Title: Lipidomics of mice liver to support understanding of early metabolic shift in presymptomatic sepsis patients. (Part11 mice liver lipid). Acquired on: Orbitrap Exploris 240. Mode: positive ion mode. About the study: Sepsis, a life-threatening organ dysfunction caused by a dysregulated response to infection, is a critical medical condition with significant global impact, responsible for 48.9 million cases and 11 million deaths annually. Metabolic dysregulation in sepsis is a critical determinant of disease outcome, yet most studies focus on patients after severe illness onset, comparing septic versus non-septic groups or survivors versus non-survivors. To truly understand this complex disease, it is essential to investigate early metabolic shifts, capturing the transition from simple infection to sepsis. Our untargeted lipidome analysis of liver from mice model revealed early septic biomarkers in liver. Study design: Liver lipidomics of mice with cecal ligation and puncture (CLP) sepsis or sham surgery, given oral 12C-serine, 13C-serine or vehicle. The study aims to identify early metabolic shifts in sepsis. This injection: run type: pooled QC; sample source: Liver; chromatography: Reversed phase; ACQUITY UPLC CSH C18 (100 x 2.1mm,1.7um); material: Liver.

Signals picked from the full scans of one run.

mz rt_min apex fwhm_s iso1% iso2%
818.279 9.50 2.8e8 9 76 63
926.251 9.54 1.0e7 12 90 84
610.184 9.55 2.2e7 9 60 43
954.281 9.56 5.7e6 8 90 83
560.502 9.62 7.3e6 7 39 10
538.519 9.66 1.1e7 9 41 10
520.509 9.66 7.6e6 8 38 9
202.078 9.72 7.2e6 13 14 -
810.600 9.73 8.5e8 9 51 15
792.554 9.73 1.3e8 9 52 15
832.582 9.73 3.0e7 12 51 -
1105.170 9.73 5.3e6 10 104 -
786.601 9.74 8.4e7 12 50 14
848.556 9.74 8.0e6 12 54 -
924.270 9.75 6.4e6 12 92 -
894.186 9.81 8.6e7 10 85 77
834.220 9.81 3.0e7 10 82 66
836.616 9.81 2.4e7 10 53 17
950.249 9.83 6.1e6 10 82 73
922.218 9.85 1.7e7 10 86 72
936.233 9.85 6.9e6 9 88 77
786.600 10.12 1.0e9 10 49 14
1012.267 10.12 5.1e6 14 87 70
808.582 10.13 3.7e7 12 51 -
984.236 10.13 2.3e7 11 92 90
824.556 10.16 9.7e6 12 50 22
202.078 10.16 6.7e6 11 - -
812.616 10.20 2.1e7 13 53 15
1044.203 10.27 2.4e7 11 102 91
774.253 10.36 5.7e7 9 76 62
876.267 10.38 5.5e6 9 - -
834.220 10.41 1.5e8 10 80 64
862.251 10.42 1.6e7 9 87 64
817.193 10.42 1.4e7 10 71 68
848.616 10.43 6.1e6 9 - -
1026.320 10.46 4.6e7 14 92 84
1041.337 10.46 1.1e7 14 87 57
1019.217 10.46 6.7e6 11 93 95
999.153 10.47 8.5e6 11 91 53
965.249 10.47 5.7e6 10 58 40
998.289 10.48 1.2e9 11 96 89
768.554 10.48 2.7e8 10 49 14
999.180 10.48 7.2e6 10 96 54
359.028 10.48 5.7e6 12 26 18
1054.351 10.49 3.6e7 12 100 92
999.426 10.49 8.1e6 11 84 46
964.252 10.49 5.6e6 11 - -
1040.336 10.50 1.2e7 13 - -
790.536 10.50 9.1e6 13 57 16
355.070 10.50 5.4e6 12 30 -
999.399 10.50 5.1e6 11 95 -
681.484 10.52 9.1e6 10 38 -
202.078 10.53 1.7e7 13 12 -
736.543 10.54 6.9e7 10 50 14
663.454 10.54 2.9e7 10 50 12
680.480 10.55 1.9e7 10 - -
722.527 10.55 8.6e6 10 52 17
1059.350 10.55 5.4e6 13 - -
708.512 10.58 1.7e7 10 53 13
794.569 10.59 6.0e6 10 47 18
984.237 10.69 2.0e7 10 95 90
639.496 10.88 2.1e7 10 44 11
834.220 10.88 1.3e7 11 75 64
656.473 10.88 6.4e6 10 - -
634.541 10.89 2.4e7 9 47 11
662.572 10.90 8.7e6 9 45 11
655.470 10.91 1.4e7 10 - -
744.554 10.92 3.0e7 11 46 14
812.616 10.93 3.5e7 11 51 14
1044.204 11.18 9.5e6 27 101 96
834.220 11.39 4.9e7 11 79 67
862.251 11.42 5.9e6 11 82 66
712.289 11.42 5.3e6 10 65 46
1044.204 11.77 6.7e6 17 98 95
984.237 12.08 1.4e7 13 96 88
1012.267 12.10 6.0e6 11 95 88
1044.204 12.19 7.0e6 13 95 92
684.203 12.25 1.7e7 11 68 51
920.329 12.49 8.7e6 11 81 69
898.294 12.51 5.8e6 12 - -
892.298 12.54 1.9e8 12 84 73
788.616 12.56 2.6e7 16 50 15
908.238 12.65 1.3e7 11 86 76
1040.299 12.75 6.5e6 13 98 88
1012.267 13.03 9.0e6 9 95 86
984.237 13.05 2.7e7 10 93 86
631.470 13.11 9.4e6 6 41 14
638.572 13.11 7.5e6 4 41 10
610.541 13.12 3.9e7 5 40 10
615.496 13.12 2.5e7 5 41 10
774.253 13.13 5.9e7 4 74 60
667.177 13.13 2.2e7 4 63 50
757.227 13.13 1.5e7 4 75 55
1101.339 13.17 4.6e7 5 91 64
1114.353 13.17 1.9e7 5 109 99
1073.460 13.17 1.5e7 4 - -
1095.235 13.17 1.2e7 4 59 40
1075.459 13.17 8.9e6 4 - -
1039.270 13.17 8.5e6 4 - -
299.062 13.17 8.0e6 5 19 -
1073.504 13.17 5.0e6 4 - -
1072.308 13.18 2.0e9 4 102 100
1128.370 13.18 9.5e7 5 102 106
1100.337 13.18 3.9e7 5 - -
202.078 13.18 3.3e7 4 11 -
1073.156 13.18 1.5e7 4 79 67
814.633 13.18 1.2e7 6 42 15
1073.187 13.18 1.1e7 4 - -
1093.236 13.18 9.1e6 4 102 -
203.086 13.18 8.7e6 4 - -
355.070 13.18 8.2e6 4 25 -
359.029 13.18 7.8e6 5 36 -
1075.184 13.18 7.4e6 5 - -
1099.321 13.18 7.4e6 5 - -
268.978 13.18 6.9e6 3 - -
285.010 13.18 6.8e6 4 - -
1073.113 13.18 5.0e6 3 - -
1037.269 13.19 6.5e6 5 104 -
968.210 13.21 1.1e7 4 71 43
967.211 13.21 8.1e6 4 - -
1113.334 13.21 5.3e6 5 - -
636.556 13.22 7.2e7 5 47 11
1040.300 13.22 2.8e7 5 101 85
988.235 13.22 1.3e7 8 - -
848.272 13.23 1.1e8 4 77 68
641.512 13.23 3.3e7 4 44 11
657.486 13.23 1.1e7 5 48 14
1058.254 13.23 7.1e6 7 81 77
1012.267 13.23 6.5e6 8 94 85
664.588 13.23 5.9e6 3 52 -
774.253 13.28 8.2e6 4 76 61
984.237 13.29 4.5e7 9 92 87
989.238 13.29 5.1e6 8 39 14
908.239 13.37 7.9e6 4 85 77
1044.204 13.38 2.7e7 5 100 97
1134.254 13.39 2.0e7 6 106 106
1100.267 13.39 1.3e7 5 102 103
1072.234 13.39 7.7e6 5 97 85
1190.316 13.40 7.0e6 6 107 -
744.206 13.41 1.2e7 3 68 55
924.270 13.42 1.4e7 3 86 72
1194.221 13.42 7.7e6 21 118 -
984.237 13.49 9.8e7 4 95 89
1040.298 13.49 2.6e7 4 97 91
786.308 13.49 2.3e7 4 70 55
1012.267 13.49 1.8e7 4 93 88
1026.283 13.49 1.0e7 4 88 90
990.184 13.49 9.3e6 4 98 59
989.190 13.49 8.2e6 4 - -
1005.166 13.49 7.0e6 5 91 90
967.212 13.50 5.7e6 3 88 81
924.270 13.53 7.9e7 3 89 80
952.301 13.53 1.1e7 3 94 78
817.193 13.53 5.2e6 4 82 69
966.317 13.56 6.6e8 3 93 83
1022.380 13.56 2.2e7 3 100 96
994.348 13.56 1.5e7 3 87 84
1009.364 13.56 6.4e6 3 87 42
1008.361 13.56 6.0e6 3 - -
982.257 13.57 3.0e7 3 91 -
1039.320 13.57 7.1e6 3 - -
1038.320 13.57 6.6e6 3 - -
892.297 13.58 5.7e6 4 84 74
1146.327 13.61 1.7e9 3 111 -
1202.389 13.61 1.2e8 3 109 -
813.684 13.61 6.5e7 5 52 17
202.078 13.61 2.7e7 5 10 -
1188.370 13.61 1.7e7 5 112 90
1148.158 13.61 1.4e7 3 61 34
835.666 13.61 1.1e7 4 49 14
1147.196 13.61 1.1e7 4 110 66
1169.254 13.61 9.9e6 4 58 35
1147.461 13.61 8.5e6 3 73 -
1167.256 13.61 7.6e6 3 112 -
1111.290 13.61 7.6e6 3 100 104
355.070 13.61 7.2e6 4 - -
359.028 13.61 7.2e6 5 - -
299.062 13.61 6.6e6 4 18 -
268.978 13.61 5.6e6 4 - -
285.010 13.61 5.1e6 4 - -
1174.356 13.62 4.5e7 4 103 94
203.086 13.62 6.2e6 5 - -
787.669 13.64 4.3e7 5 49 16
924.270 13.64 2.1e7 5 90 73
809.651 13.64 5.4e6 5 47 -
758.222 13.65 4.6e7 4 69 57
1190.310 13.65 1.3e7 4 105 -
814.285 13.65 6.5e6 3 65 58
1134.254 13.66 2.1e7 5 110 109
591.496 13.66 8.5e6 4 33 9
684.239 13.67 8.0e6 4 64 51
1133.274 13.67 5.4e6 3 - -
742.281 13.68 1.3e7 3 69 55
1386.193 13.69 7.6e6 6 128 -
617.512 13.70 1.8e7 5 40 11
633.486 13.70 6.3e6 4 41 12
612.556 13.71 1.8e7 4 43 11
662.572 13.73 1.6e7 4 48 13
667.527 13.73 1.3e7 4 48 12
922.291 13.74 9.5e7 4 86 -
1352.206 13.74 1.0e7 4 123 -
1296.144 13.74 8.7e6 4 120 -
952.301 13.76 9.5e6 6 88 72
980.333 13.76 7.0e6 4 99 86
926.271 13.77 5.1e7 6 58 30
638.572 13.77 2.4e7 4 44 10
643.527 13.77 1.4e7 4 45 10
659.501 13.77 5.3e6 4 47 14
1241.176 13.78 1.0e7 8 - -
1058.255 13.79 6.2e6 6 94 95
620.598 13.81 6.7e6 4 44 11
642.580 13.81 5.1e6 4 39 14
1176.210 13.83 3.6e7 5 110 -
1236.177 13.83 3.4e7 8 113 -
1233.273 13.83 1.7e7 5 100 70
1086.160 13.83 8.4e6 4 92 92
1242.177 13.83 5.0e6 8 - -
1074.288 13.84 1.7e7 4 - -
1292.239 13.84 1.6e7 5 125 -
1076.287 13.84 1.6e7 4 66 -
1232.273 13.84 1.3e7 5 - -
1264.206 13.84 6.7e6 5 121 108
664.588 13.87 5.2e6 4 45 -
1026.193 13.88 5.7e7 4 98 96
1082.255 13.88 5.8e6 3 101 103
646.614 13.89 9.5e6 3 53 17
668.595 13.89 6.6e6 3 49 14
1074.287 13.92 1.9e7 5 - -
1131.350 13.92 1.2e7 4 91 -
1077.286 13.92 1.1e7 5 - -
1187.304 13.92 6.9e6 3 81 39
203.086 13.92 6.7e6 4 - -
1134.346 13.92 5.1e6 3 56 -
1220.346 13.93 1.3e9 4 118 -
1276.408 13.93 8.8e7 4 127 -
1249.375 13.93 3.4e7 4 101 77
202.078 13.93 3.2e7 4 12 -
1248.374 13.93 2.6e7 4 - -
1262.388 13.93 1.5e7 4 103 108
1221.161 13.93 1.0e7 4 90 -
1190.314 13.93 1.0e7 5 - -
1130.349 13.93 9.9e6 5 - -
1241.274 13.93 8.3e6 4 116 103
1222.197 13.93 8.0e6 4 133 -
1221.198 13.93 7.8e6 4 141 -
1223.530 13.93 6.7e6 5 61 -
1173.306 13.93 5.4e6 3 81 65
1247.358 13.93 5.4e6 4 - -
1185.305 13.93 5.2e6 4 111 -
1118.241 13.94 6.3e6 5 68 35
359.028 13.94 5.0e6 6 37 -
355.070 13.94 5.0e6 4 - -
1191.316 13.95 1.3e7 5 77 65
1136.252 13.95 1.1e7 5 69 40
801.684 13.95 8.2e6 5 51 18
1383.290 13.96 6.1e6 8 110 101
1040.336 13.97 4.2e8 4 100 91
1096.398 13.97 2.2e7 3 104 102
1293.240 13.97 1.3e7 4 114 86
1236.176 13.97 1.0e7 4 121 -
1068.366 13.97 8.0e6 3 95 91
818.225 13.97 6.4e6 4 - -
819.225 13.97 5.4e6 3 83 43
1057.277 13.98 1.8e7 3 95 59
1056.276 13.98 1.6e7 3 - -
1387.194 13.98 7.7e6 6 - -
860.326 14.01 2.1e7 4 78 61
1176.210 14.03 9.5e7 4 112 -
1232.273 14.03 2.3e7 5 113 -
1204.239 14.03 7.7e6 5 113 88
1074.287 14.04 1.8e7 5 103 97
1133.348 14.04 5.6e6 5 - -
1116.243 14.10 7.0e7 3 108 -
1172.306 14.10 1.3e7 4 112 110
1144.272 14.10 5.6e6 5 105 96
1326.228 14.11 1.1e7 21 131 -
1206.299 14.11 6.0e6 3 120 -
996.309 14.13 5.1e7 4 93 89
1176.210 14.15 5.5e7 4 112 -
1232.272 14.15 1.9e7 4 112 -
1204.237 14.15 5.1e6 4 101 80
1268.259 14.16 1.4e7 5 - -
1225.302 14.16 5.4e6 5 102 85
832.240 14.17 2.3e7 3 79 67
966.226 14.18 2.7e7 3 96 89
736.543 14.18 1.4e7 62 57 17
816.300 14.18 8.3e6 3 - -
817.301 14.18 7.8e6 3 68 35
1382.290 14.19 5.1e6 25 - -
1294.365 14.20 8.9e8 3 123 -
1350.427 14.20 7.9e7 4 132 -
1323.398 14.20 2.9e7 4 94 78
1322.397 14.20 2.0e7 4 - -
202.078 14.20 1.5e7 5 11 -
1336.405 14.20 1.1e7 5 113 -
1316.293 14.20 7.8e6 3 102 87
1294.566 14.20 6.4e6 3 118 -
1294.163 14.20 6.0e6 3 107 -
1295.204 14.20 5.6e6 4 116 74
1315.292 14.20 5.5e6 4 - -
815.700 14.23 1.5e7 5 50 17
619.527 14.25 2.2e7 4 40 8
614.572 14.25 9.8e6 4 41 8
1216.065 14.25 7.3e6 3 76 30
579.535 14.25 6.4e6 4 44 8
635.501 14.25 5.7e6 4 41 14
1056.275 14.29 1.8e7 5 101 101
1114.355 14.30 3.2e8 3 105 101
1170.417 14.30 2.0e7 3 111 -
1142.384 14.30 6.4e6 3 - -
1143.386 14.31 7.5e6 3 88 59
1130.295 14.32 1.0e7 3 101 95
744.593 14.33 6.3e6 4 63 18
648.629 14.37 4.5e7 4 50 15
670.611 14.37 2.8e7 4 48 15
721.718 14.37 1.3e7 4 52 16
630.619 14.37 1.2e7 4 49 13
622.614 14.40 1.1e7 4 44 12
934.345 14.41 1.7e7 3 88 72
644.596 14.41 8.8e6 4 46 13
1266.261 14.42 1.2e7 23 118 -
1206.293 14.42 7.0e6 5 - -
1207.294 14.43 9.1e6 5 96 69
1056.276 14.44 1.0e7 5 98 93
1368.384 14.45 5.6e8 4 130 -
1424.446 14.45 6.3e7 4 136 -
1070.328 14.45 2.4e7 4 104 99
1396.411 14.45 1.4e7 4 129 -
1410.424 14.45 8.6e6 4 106 -
202.078 14.45 6.8e6 5 11 -
1390.312 14.45 5.8e6 4 116 71
1369.164 14.45 5.2e6 4 120 85
906.259 14.55 1.2e7 3 86 78
269.226 14.57 1.5e7 5 20 -
890.319 14.58 6.2e6 3 76 65
1188.373 14.59 2.1e8 4 112 -
1244.436 14.59 1.9e7 4 122 -
202.078 14.59 5.4e6 5 11 -
1206.300 14.61 9.0e6 6 97 91
1204.313 14.62 5.1e6 4 108 -
1442.403 14.68 2.8e8 4 137 -
1498.464 14.68 9.3e6 4 118 -
1470.429 14.68 7.2e6 4 137 -
1144.347 14.73 1.3e7 3 111 -
1008.364 14.75 1.1e7 4 97 84
647.559 14.76 1.3e7 5 42 10
642.603 14.76 6.7e6 4 43 10
1207.293 14.83 6.7e6 5 101 -
1262.393 14.84 1.4e8 4 123 -
1318.455 14.84 1.4e7 4 122 -
1459.233 14.85 6.0e6 11 119 98
980.278 14.88 6.5e6 4 93 84
650.645 14.89 5.0e6 5 50 15
699.596 14.94 1.5e7 7 49 13
772.685 14.94 1.3e7 13 52 16
721.578 14.94 9.3e6 9 49 13
1308.216 14.94 7.7e6 5 124 -
1219.367 14.98 8.6e6 4 105 72
1218.366 14.98 7.1e6 4 - -
1082.383 15.04 8.3e6 4 108 99
1336.412 15.07 7.6e7 4 127 -
812.655 15.07 1.6e7 5 64 18
1392.474 15.07 9.4e6 4 133 -
817.610 15.07 7.1e6 5 62 19
1467.006 15.21 8.6e6 4 92 42
1410.430 15.28 4.6e7 3 137 -
1466.493 15.28 6.3e6 3 138 -
1156.402 15.29 6.4e6 4 101 104
878.256 15.42 7.7e6 4 170 -
1484.449 15.47 2.2e7 4 139 -
915.266 15.57 1.1e7 4 175 -
952.775 15.73 2.3e7 3 134 -
952.275 15.73 1.2e7 3 - -
989.284 15.86 1.1e7 3 183 -
870.754 15.86 7.3e6 7 61 22
896.770 15.88 1.3e7 5 62 27
901.725 15.88 6.3e6 5 62 20
700.628 15.90 8.2e6 9 48 14
705.583 15.90 6.5e6 10 46 13
756.690 15.92 6.6e6 8 52 16
920.770 15.92 5.6e6 4 62 -
1026.794 15.99 1.6e7 3 147 -
1026.294 15.99 7.8e6 3 - -
846.754 16.10 5.9e6 5 63 21
1063.803 16.12 1.1e7 3 148 -
1063.303 16.12 5.0e6 3 - -
872.770 16.15 2.6e7 4 62 21
877.725 16.15 1.1e7 4 63 20
928.832 16.15 9.7e6 5 71 22
893.700 16.15 6.1e6 5 60 24
898.786 16.16 1.8e7 4 65 -
903.741 16.16 7.5e6 4 63 23
954.848 16.16 7.0e6 4 67 27
874.786 16.41 1.8e7 4 63 24
879.741 16.41 8.5e6 5 63 20
930.848 16.41 8.3e6 4 65 22
900.801 16.42 9.8e6 4 65 -
